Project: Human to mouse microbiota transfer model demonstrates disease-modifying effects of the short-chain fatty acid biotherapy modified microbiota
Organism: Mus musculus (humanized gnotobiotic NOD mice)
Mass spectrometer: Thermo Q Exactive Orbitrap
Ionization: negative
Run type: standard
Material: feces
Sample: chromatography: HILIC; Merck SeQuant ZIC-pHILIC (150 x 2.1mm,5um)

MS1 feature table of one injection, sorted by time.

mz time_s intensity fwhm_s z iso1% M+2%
126.033 498 5.5e4 12 - - -
125.019 498 5.1e4 12 - - -
455.130 498 4.1e4 14 - - -
188.931 498 3.9e4 15 - - -
546.954 498 3.8e4 8 - - -
184.960 498 3.4e4 6 - - -
445.927 499 6.6e4 17 - - -
188.035 499 6.1e4 12 - - -
403.936 499 5.9e4 18 - - -
536.293 499 5.4e4 25 - - -
680.934 499 4.8e4 13 - - -
491.991 499 4.3e4 14 - - -
590.936 499 4.3e4 11 - - -
618.933 499 4.2e4 17 - - -
212.075 499 4.1e4 41 - - -
515.162 499 4.0e4 11 - - -
551.891 499 3.4e4 17 - - -
714.475 499 5.8e4 54 - - -
152.071 499 3.7e4 28 - - -
417.856 499 3.6e4 16 - - -
154.947 499 3.1e4 8 - - -
350.954 501 3.6e4 18 - - -
408.854 502 5.5e4 12 - - -
249.150 502 3.4e4 18 - - -
440.990 502 3.0e4 7 - - -
506.894 503 4.6e4 9 - - -
202.051 503 3.5e4 11 - - -
734.732 503 3.3e4 12 - - -
386.237 503 3.3e4 47 - - -
450.841 503 3.3e4 8 - - -
437.131 504 7.4e4 12 - - -
458.828 505 3.2e4 13 - - -
622.752 505 3.0e4 11 - - -
263.028 506 1.3e5 13 - - -
389.875 506 3.3e4 7 - - -
202.032 506 3.1e4 13 - - -
346.985 507 9.5e4 17 - - -
180.043 507 4.3e4 17 - - -
402.872 507 3.8e4 12 - - -
375.869 507 3.1e4 14 - - -
116.928 508 1.4e5 5 - - -
412.956 508 9.3e4 12 - - -
840.695 508 3.9e4 12 - - -
196.936 508 3.7e4 18 - - -
241.021 509 1.4e5 12 - - -
179.040 509 8.5e4 15 - - -
217.050 509 7.2e4 24 - - -
179.073 509 5.2e4 13 - - -
193.098 509 5.1e4 16 - - -
111.020 509 5.1e4 14 - - -
179.024 509 4.2e4 8 - - -
285.010 509 4.0e4 13 - - -
100.997 509 3.8e4 17 - - -
589.910 509 3.6e4 17 - - -
264.023 510 1.1e5 11 - - -
518.920 510 5.3e4 14 - - -
452.949 511 5.6e4 15 - - -
189.034 511 5.5e4 15 - - -
652.788 511 3.5e4 6 - - -
590.812 511 3.4e4 13 - - -
130.031 512 1.1e5 5 - - -
131.071 513 4.4e4 16 - - -
397.936 514 5.9e4 16 - - -
223.798 514 3.9e4 45 - - -
130.087 514 3.4e4 16 - - -
485.899 515 5.8e4 8 - - -
332.086 515 5.1e4 9 - - -
575.889 515 9.6e4 16 - - -
185.607 515 8.6e4 65 - - -
379.935 515 6.4e4 15 - - -
341.979 515 5.4e4 17 - - -
425.961 515 4.8e4 15 - - -
313.964 515 4.5e4 12 - - -
327.055 515 4.1e4 7 - - -
591.863 515 3.5e4 15 - - -
178.815 515 3.3e4 48 - - -
553.908 516 8.8e4 16 - - -
236.015 516 6.3e4 14 - - -
357.945 516 5.7e4 14 - - -
367.047 516 5.1e4 11 - - -
531.925 516 4.4e4 21 3 79 -
379.406 516 4.4e4 13 - - -
382.414 516 4.0e4 19 - - -
259.958 516 3.9e4 9 - - -
473.010 516 3.5e4 8 - - -
334.877 516 3.5e4 29 - - -
131.048 517 1.3e5 14 - - -
715.471 517 5.5e4 23 - - -
305.072 517 4.4e4 9 - - -
143.071 517 3.8e4 72 - - -
600.984 517 3.7e4 7 - - -
285.053 518 7.8e4 9 - - -
569.877 518 6.8e4 13 - - -
291.973 518 5.5e4 12 - - -
582.386 518 4.8e4 13 - - -
659.871 518 3.9e4 16 - - -
304.017 518 3.3e4 7 - - -
326.424 518 3.2e4 11 - - -
681.853 518 3.0e4 13 - - -
95.980 519 1.2e5 23 - - -
